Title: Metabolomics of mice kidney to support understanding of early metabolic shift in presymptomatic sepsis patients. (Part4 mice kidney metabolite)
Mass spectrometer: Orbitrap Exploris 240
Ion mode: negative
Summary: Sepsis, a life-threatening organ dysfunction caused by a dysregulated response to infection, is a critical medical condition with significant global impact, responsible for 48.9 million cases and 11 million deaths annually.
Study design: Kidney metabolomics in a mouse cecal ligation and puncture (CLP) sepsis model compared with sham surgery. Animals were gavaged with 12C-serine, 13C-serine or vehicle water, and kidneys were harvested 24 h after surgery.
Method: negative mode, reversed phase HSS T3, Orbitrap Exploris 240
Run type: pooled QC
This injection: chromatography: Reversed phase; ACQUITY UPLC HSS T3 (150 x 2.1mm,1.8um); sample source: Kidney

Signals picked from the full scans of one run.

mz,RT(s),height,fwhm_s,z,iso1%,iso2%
221.082,458,9.1e4,3,-,-,-
399.977,459,8.5e4,3,-,-,-
568.408,459,4.4e5,3,1,30,-
604.385,459,3.5e5,3,1,37,29
631.404,459,3.1e5,3,1,36,-
627.391,459,2.1e5,3,1,48,-
316.875,459,7.1e4,67,-,-,-
227.129,460,6.6e4,4,-,-,-
299.198,461,4.1e5,3,1,18,-
431.229,461,2.2e5,3,1,30,-
413.191,461,7.3e4,3,-,-,-
215.129,461,3.9e5,3,1,13,-
171.947,461,7.7e4,39,-,-,-
373.045,461,6.4e4,5,-,-,-
101.941,462,2.3e5,15,-,-,-
329.085,462,1.1e5,3,-,-,-
199.134,463,1.8e5,3,-,-,-
387.099,463,1.5e5,3,-,-,-
173.118,463,9.8e4,5,-,-,-
371.104,463,7.4e4,3,-,-,-
342.101,463,7.4e4,3,-,-,-
298.047,464,3.9e5,3,-,-,-
403.945,464,3.3e5,4,-,-,-
299.044,464,2.4e5,3,-,-,-
315.058,464,1.9e5,3,-,-,-
281.027,464,1.5e5,3,-,-,-
429.051,464,1.5e5,3,-,-,-
223.028,464,1.5e5,3,-,-,-
411.979,464,1.1e5,3,-,-,-
426.952,464,8.3e4,3,-,-,-
405.943,465,1.5e5,3,-,-,-
426.968,465,1.1e5,2,-,-,-
348.219,465,6.4e4,3,-,-,-
416.207,466,6.7e4,3,-,-,-
133.907,466,6.2e4,8,-,-,-
459.980,467,3.0e5,3,-,-,-
253.145,467,1.2e5,3,-,-,-
449.952,467,9.4e4,3,-,-,-
193.087,469,9.5e4,3,-,-,-
394.890,469,4.2e5,83,-,-,-
484.915,469,1.8e5,3,-,-,-
462.877,469,1.1e5,61,-,-,-
608.809,469,1.0e5,71,-,-,-
198.932,469,6.2e4,22,-,-,-
363.924,470,3.1e5,3,-,-,-
451.970,470,3.0e5,3,1,28,-
355.029,470,2.6e5,3,-,-,-
321.982,470,2.5e5,3,1,28,-
371.958,470,2.5e5,3,-,-,-
370.003,470,2.2e5,3,-,-,-
365.922,470,2.1e5,3,-,-,-
427.989,470,2.0e5,3,-,-,-
377.946,470,1.7e5,3,-,-,-
386.931,470,1.7e5,3,-,-,-
400.972,470,1.6e5,3,-,-,-
447.980,470,1.6e5,3,-,-,-
239.060,470,1.5e5,3,-,-,-
328.956,470,1.1e5,3,-,-,-
223.028,470,1.0e5,3,-,-,-
338.984,470,9.7e4,3,-,-,-
433.965,470,8.6e4,3,-,-,-
225.008,470,8.2e4,3,-,-,-
594.217,470,7.3e4,3,-,-,-
530.866,470,7.0e4,38,-,-,-
417.961,470,6.5e4,3,-,-,-
388.927,470,6.2e4,3,-,-,-
316.948,471,1.3e5,80,-,-,-
229.145,471,1.2e5,3,-,-,-
676.797,471,6.5e4,70,-,-,-
447.134,471,6.3e4,2,-,-,-
102.949,472,3.0e5,35,-,-,-
195.874,472,6.1e4,60,-,-,-
315.181,474,1.0e5,3,-,-,-
435.206,474,6.3e4,3,-,-,-
488.238,474,4.0e5,3,1,29,-
420.251,474,1.7e5,3,-,-,-
437.240,474,7.1e4,3,-,-,-
223.901,474,7.0e4,7,-,-,-
459.980,475,1.3e5,3,-,-,-
133.907,475,8.8e4,11,-,-,-
473.836,475,6.5e4,72,-,-,-
446.906,476,6.6e4,64,-,-,-
223.901,476,6.5e4,7,-,-,-
384.861,477,7.3e4,68,-,-,-
197.963,478,1.3e5,171,-,-,-
438.098,478,1.8e5,3,-,-,-
428.070,478,1.5e5,3,1,22,-
407.169,478,1.1e5,3,-,-,-
418.041,478,9.1e4,3,-,-,-
239.067,478,8.6e4,4,-,-,-
180.067,478,7.5e4,3,-,-,-
384.935,478,6.4e4,76,-,-,-
542.822,479,8.7e4,73,-,-,-
435.206,480,9.7e4,3,-,-,-
476.831,480,5.7e4,8,-,-,-
239.129,481,3.1e5,3,-,-,-
474.835,481,1.4e5,72,-,-,-
195.139,481,1.1e5,3,-,-,-
331.249,482,2.7e5,3,-,-,-
473.996,482,2.5e5,7,1,28,17
129.976,482,1.1e5,86,-,-,-
463.967,482,9.5e4,7,1,35,60
429.988,483,3.6e5,3,-,-,-
419.959,483,2.5e5,3,-,-,-
401.993,483,1.2e5,3,-,-,-
194.082,483,1.0e5,3,-,-,-
421.956,483,9.1e4,3,-,-,-
416.009,483,7.1e4,3,-,-,-
243.160,484,1.7e5,3,-,-,-
219.951,484,5.8e4,3,-,-,-
435.206,485,7.6e4,3,-,-,-
223.901,485,6.6e4,18,-,-,-
660.168,486,1.0e5,3,1,43,-
601.323,486,9.9e4,3,-,-,-
492.195,486,7.7e4,9,-,-,-
487.994,486,6.6e4,7,-,-,-
511.792,486,5.8e4,21,-,-,-
115.921,486,2.2e5,44,-,-,-
412.192,486,1.1e5,37,-,-,-
127.942,486,6.1e4,31,-,-,-
390.044,487,3.1e5,3,-,-,-
380.015,487,2.6e5,3,-,-,-
344.038,487,1.4e5,3,-,-,-
334.010,487,1.4e5,3,-,-,-
227.165,487,1.1e5,3,-,-,-
533.774,487,7.7e4,61,-,-,-
346.054,488,2.2e5,3,-,-,-
336.025,488,1.4e5,5,-,-,-
189.932,488,8.5e4,86,-,-,-
610.809,488,6.7e4,24,-,-,-
394.085,488,6.1e4,3,-,-,-
411.305,488,2.4e5,3,-,-,-
457.311,488,1.4e5,3,-,-,-
337.862,490,8.3e4,70,-,-,-
484.789,490,7.7e4,74,-,-,-
310.857,490,6.4e4,52,-,-,-
362.941,490,6.3e4,67,-,-,-
462.805,492,7.4e4,65,-,-,-
462.889,492,7.0e4,24,-,-,-
258.916,492,3.3e5,86,-,-,-
328.827,492,9.4e4,65,-,-,-
158.908,494,1.8e5,55,-,-,-
618.763,494,1.5e5,74,1,24,-
219.951,494,8.4e4,14,-,-,-
242.082,494,6.9e4,3,-,-,-
194.082,494,3.3e5,3,-,-,-
452.923,494,5.8e4,60,-,-,-
213.873,495,7.1e4,51,-,-,-
176.875,496,5.9e4,22,-,-,-
439.888,496,5.7e4,65,-,-,-
456.861,496,1.2e5,68,-,-,-
670.780,496,6.9e4,43,-,-,-
326.903,497,3.6e5,86,-,-,-
470.979,497,3.3e5,3,1,34,19
338.859,497,2.4e5,86,-,-,-
456.006,497,2.0e5,3,-,-,-
540.821,497,1.9e5,76,-,-,-
525.989,497,1.6e5,3,1,25,-
183.848,497,1.5e5,60,-,-,-
172.868,497,1.3e5,50,-,-,-
444.022,497,1.2e5,3,-,-,-
322.878,497,1.1e5,66,-,-,-
482.790,497,1.1e5,72,-,-,-
445.977,497,8.4e4,3,-,-,-
451.967,497,8.3e4,3,-,-,-
437.943,497,8.2e4,3,-,-,-
439.940,497,6.9e4,3,-,-,-
429.048,497,6.6e4,3,-,-,-
411.881,499,5.8e4,60,-,-,-
534.804,499,1.2e5,53,-,-,-
248.887,499,1.0e5,71,-,-,-
226.966,499,8.8e4,76,-,-,-
180.906,499,8.0e4,53,-,-,-
275.906,499,7.0e4,28,-,-,-
271.929,500,7.1e4,51,-,-,-
191.860,500,6.3e4,43,-,-,-
406.847,501,6.3e4,45,-,-,-
193.877,501,1.7e5,61,-,-,-
476.776,501,1.3e5,95,-,-,-
138.907,501,8.8e4,71,-,-,-
271.893,501,6.0e4,63,-,-,-
328.904,502,9.4e4,78,-,-,-
207.919,503,1.6e5,71,-,-,-
219.863,503,1.3e5,55,-,-,-
320.886,503,2.6e5,65,-,-,-
229.874,503,9.2e4,56,-,-,-
343.260,505,2.9e5,3,1,25,-
404.846,505,1.3e5,71,-,-,-
159.897,505,1.3e5,53,-,-,-
237.873,505,6.2e4,41,-,-,-
328.213,506,1.5e5,3,-,-,-
286.051,506,1.3e5,3,-,-,-
121.905,506,1.0e5,50,-,-,-
220.896,507,6.4e4,60,-,-,-
316.801,507,5.8e4,61,-,-,-
180.900,507,4.5e5,71,-,-,-
472.834,507,4.1e5,81,-,-,-
326.830,507,2.4e5,62,-,-,-
149.887,507,1.6e5,50,-,-,-
159.916,507,1.2e5,54,-,-,-
514.893,507,7.0e4,53,-,-,-
312.851,507,6.1e4,37,-,-,-
182.897,508,1.3e5,66,-,-,-
216.864,508,9.6e4,44,-,-,-
592.836,508,8.1e4,62,-,-,-
239.067,509,4.1e5,3,-,-,-
192.929,509,1.3e5,82,-,-,-
299.234,509,1.0e5,3,-,-,-
233.861,509,7.9e4,47,-,-,-
388.874,509,1.2e5,64,-,-,-
396.891,509,1.0e5,72,-,-,-
524.849,509,1.0e5,64,-,-,-
247.902,509,7.9e4,39,-,-,-
656.715,509,6.6e4,49,-,-,-
387.286,510,6.9e4,3,-,-,-
479.066,510,6.0e4,3,-,-,-
333.135,511,2.2e5,4,-,-,-
350.125,511,1.4e5,4,-,-,-
401.123,511,1.0e5,3,-,-,-
242.888,511,6.4e4,23,-,-,-
245.887,511,6.1e4,53,-,-,-
411.078,511,5.8e4,3,-,-,-
279.905,511,1.9e5,48,-,-,-
133.907,511,1.5e5,45,-,-,-
163.847,511,1.5e5,48,-,-,-
517.968,511,1.4e5,3,-,-,-
349.836,511,1.4e5,60,-,-,-
214.867,511,1.3e5,52,-,-,-
521.774,511,1.1e5,70,-,-,-
236.929,511,9.6e4,57,-,-,-
340.854,511,8.8e4,71,-,-,-
122.894,511,7.2e4,52,-,-,-
525.808,511,5.9e4,51,-,-,-
602.792,512,8.3e4,60,-,-,-
466.816,512,7.6e4,26,-,-,-
235.858,512,7.0e4,12,-,-,-
187.861,512,6.7e4,49,-,-,-
226.892,513,1.6e5,53,-,-,-
365.140,513,1.5e5,8,-,-,-
226.900,513,6.9e4,40,-,-,-
224.896,514,4.5e5,53,-,-,-
234.924,514,3.9e5,56,-,-,-
243.890,514,1.6e5,57,-,-,-
123.878,514,9.4e4,55,-,-,-
433.128,514,7.1e4,5,-,-,-
207.837,515,3.0e5,49,-,-,-
203.886,515,2.4e5,55,-,-,-
293.885,515,8.9e4,45,-,-,-
148.879,515,3.7e5,54,-,-,-
205.840,515,3.0e5,45,-,-,-
230.843,515,1.3e5,44,-,-,-
142.914,516,4.1e5,49,-,-,-
157.900,516,2.6e5,55,-,-,-
289.934,516,1.9e5,55,-,-,-
186.904,516,1.8e5,29,-,-,-
212.911,516,1.5e5,11,-,-,-
129.867,516,1.5e5,47,-,-,-
200.859,516,1.4e5,4,-,-,-
161.850,516,1.4e5,47,-,-,-
252.916,516,1.3e5,50,-,-,-
163.897,516,1.3e5,57,-,-,-
91.912,516,1.2e5,56,-,-,-
241.914,516,1.1e5,10,-,-,-
209.834,516,1.1e5,45,-,-,-
529.802,516,1.1e5,49,-,-,-
183.856,516,1.0e5,18,-,-,-
238.937,516,1.0e5,47,-,-,-
184.856,516,8.3e4,13,-,-,-
397.138,516,8.0e4,14,-,-,-
147.947,516,6.5e4,7,-,-,-
312.836,516,6.0e4,4,-,-,-
174.926,516,5.9e4,59,-,-,-
385.163,516,5.7e4,39,-,-,-
201.889,517,3.8e5,55,-,-,-
101.941,517,3.5e5,59,1,12,-
213.915,517,3.5e5,56,-,-,-
119.908,517,3.3e5,57,-,-,-
123.902,517,1.9e5,56,-,-,-
228.846,517,1.7e5,43,-,-,-
143.935,517,1.5e5,54,-,-,-
150.877,517,1.2e5,50,-,-,-
219.951,517,9.3e4,26,-,-,-
223.901,517,9.3e4,28,-,-,-
193.858,517,6.7e4,44,-,-,-
281.902,517,6.3e4,37,-,-,-
83.931,517,6.1e4,13,-,-,-
238.875,517,2.9e5,55,-,-,-
253.919,517,1.5e5,56,-,-,-
420.841,517,1.2e5,57,-,-,-
131.952,517,7.7e4,47,-,-,-
233.155,517,7.3e4,3,-,-,-
194.924,517,6.6e4,68,-,-,-
443.831,519,1.2e5,76,-,-,-
792.690,519,9.6e4,61,-,-,-
371.901,519,9.7e4,72,-,-,-
114.918,519,8.6e4,55,-,-,-
185.845,520,9.9e4,58,-,-,-
378.918,521,1.2e5,63,-,-,-
686.752,521,7.2e4,72,-,-,-
192.993,521,3.2e5,57,-,-,-
248.904,521,2.5e5,56,-,-,-
303.913,521,1.2e5,53,-,-,-
620.763,521,8.8e4,20,-,-,-
494.790,521,8.3e4,56,-,-,-
554.719,521,7.0e4,51,-,-,-
176.909,521,6.0e4,20,-,-,-
313.239,522,2.0e5,4,-,-,-
458.161,522,8.3e4,3,-,-,-
448.132,522,7.6e4,3,-,-,-
180.973,522,3.6e5,72,-,-,-
240.872,522,1.2e5,46,-,-,-
307.856,524,2.5e5,70,-,-,-
242.944,524,2.0e5,72,-,-,-
297.827,524,6.0e4,54,-,-,-
488.828,524,7.9e4,55,-,-,-
440.886,524,6.8e4,65,-,-,-
169.925,525,2.0e5,57,-,-,-
223.901,525,1.1e5,12,-,-,-
310.931,525,1.0e5,71,-,-,-
470.838,526,6.0e4,73,-,-,-
126.881,526,1.5e5,66,-,-,-
388.155,527,1.0e5,3,-,-,-
559.176,528,2.0e5,6,-,-,-
553.211,528,1.5e5,5,-,-,-
255.929,528,1.3e5,8,-,-,-
560.183,528,1.2e5,5,-,-,-
694.214,528,9.8e4,5,-,-,-
793.135,528,9.7e4,5,-,-,-
146.966,528,9.0e4,84,-,-,-
561.174,528,8.7e4,5,-,-,-
217.952,528,8.2e4,7,-,-,-
229.937,528,8.0e4,8,-,-,-
615.194,528,7.7e4,5,-,-,-
186.934,528,7.0e4,5,-,-,-
541.263,528,4.5e5,4,1,15,-
538.166,528,3.9e5,5,-,-,-
657.161,528,3.4e5,5,1,39,42
494.228,528,2.8e5,4,1,32,-
523.288,528,2.7e5,3,-,-,-
530.205,528,2.2e5,4,1,28,74
624.216,528,2.2e5,6,-,-,-
709.466,528,2.1e5,3,-,-,-
609.251,528,2.1e5,5,-,-,-
203.087,528,2.0e5,3,-,-,-
620.223,528,1.9e5,4,-,-,-
265.148,528,1.8e5,4,-,-,-
501.202,528,1.8e5,4,-,-,-
524.292,528,1.8e5,3,-,-,-
572.147,528,1.6e5,4,-,-,-
527.275,528,1.5e5,5,-,-,-
561.232,528,1.3e5,4,-,-,-
647.132,528,1.3e5,4,-,-,-
390.906,528,1.3e5,7,-,-,-
509.235,528,1.2e5,3,-,-,-
495.267,528,1.2e5,4,-,-,-
945.524,528,1.1e5,4,-,-,-
549.201,528,1.1e5,6,-,-,-
471.261,528,9.3e4,3,-,-,-
455.312,528,9.2e4,3,-,-,-
569.306,528,8.5e4,4,-,-,-
683.255,528,8.3e4,6,-,-,-
121.913,528,6.8e4,4,-,-,-
669.162,528,6.4e4,3,-,-,-
410.299,529,4.3e5,4,-,-,-
456.304,529,3.7e5,4,-,-,-
913.587,529,3.6e5,4,1,53,-
537.176,529,3.5e5,4,-,-,-
496.284,529,3.4e5,3,-,-,-
134.865,529,3.0e5,5,-,-,-
91.626,529,2.8e5,3,-,-,-
822.612,529,2.6e5,3,-,-,-
539.173,529,2.5e5,3,-,-,-
737.498,529,2.4e5,3,1,60,-
110.976,529,2.2e5,4,-,-,-
565.239,529,2.0e5,5,1,44,-
906.542,529,2.0e5,3,-,-,-
469.264,529,1.6e5,4,-,-,-
598.239,529,1.6e5,4,-,-,-
93.957,529,1.5e5,3,-,-,-
599.242,529,1.3e5,3,-,-,-
136.863,529,1.2e5,5,-,-,-
157.931,529,1.2e5,7,-,-,-
555.239,529,1.1e5,3,-,-,-
376.891,529,1.1e5,8,-,-,-
313.164,529,1.1e5,5,-,-,-
944.518,529,1.0e5,3,-,-,-
102.828,529,1.0e5,3,-,-,-
203.074,529,9.6e4,3,-,-,-
574.144,529,9.1e4,5,-,-,-
101.981,529,9.0e4,7,-,-,-
695.211,529,8.0e4,5,-,-,-
185.947,529,7.8e4,5,-,-,-
175.942,529,7.8e4,7,-,-,-
726.151,529,6.4e4,5,-,-,-
563.254,529,6.2e4,3,-,-,-
132.868,530,4.4e5,5,-,-,-
579.218,530,3.5e5,5,1,30,-
421.226,530,3.3e5,5,1,24,-
188.941,530,2.0e5,5,-,-,-
118.993,530,2.0e5,7,-,-,-
